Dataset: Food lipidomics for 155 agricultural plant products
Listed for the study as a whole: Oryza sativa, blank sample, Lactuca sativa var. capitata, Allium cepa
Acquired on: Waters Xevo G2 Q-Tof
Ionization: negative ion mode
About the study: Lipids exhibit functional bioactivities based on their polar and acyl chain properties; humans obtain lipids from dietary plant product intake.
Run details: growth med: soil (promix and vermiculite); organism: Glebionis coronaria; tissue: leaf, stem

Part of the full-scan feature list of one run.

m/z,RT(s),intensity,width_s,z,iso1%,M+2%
252.998,12,2.4e2,2,-,-,-
160.843,12,3.9e2,1,-,-,-
341.051,13,1.4e2,2,-,-,-
180.839,13,3.9e2,2,-,-,-
178.979,13,3.0e2,2,-,-,-
206.975,13,4.1e2,1,-,-,-
305.929,13,1.5e2,2,-,-,-
182.921,13,5.5e2,2,-,-,-
180.922,14,4.7e2,1,-,-,-
144.878,14,2.2e2,3,-,-,-
169.877,14,2.0e2,4,-,-,-
167.880,14,1.4e2,6,-,-,-
404.095,15,2.4e2,7,-,-,-
426.146,15,2.3e2,7,-,-,-
129.976,15,6.2e2,4,-,-,-
735.224,15,1.6e2,5,-,-,-
433.209,16,6.5e2,5,-,-,-
115.004,16,5.0e2,4,-,-,-
158.976,16,4.8e2,6,-,-,-
609.147,16,3.4e2,8,-,-,-
171.064,18,4.6e2,5,-,-,-
159.065,18,2.0e2,6,-,-,-
394.116,18,1.9e2,6,-,-,-
401.182,18,1.7e2,7,-,-,-
389.179,20,4.0e2,4,-,-,-
127.075,20,3.5e2,5,-,-,-
143.038,21,2.5e2,2,-,-,-
155.109,21,1.7e2,2,-,-,-
333.075,21,1.6e2,4,-,-,-
420.961,21,5.6e2,2,-,-,-
134.867,21,5.0e2,3,-,-,-
132.869,21,4.6e2,2,-,-,-
213.113,21,3.7e2,1,-,-,-
673.287,21,3.0e2,4,-,-,-
241.884,21,2.6e2,1,-,-,-
199.101,21,2.2e2,3,-,-,-
418.958,22,6.5e2,2,-,-,-
417.206,22,2.4e2,2,-,-,-
106.044,22,2.2e2,4,-,-,-
134.036,22,1.5e2,9,-,-,-
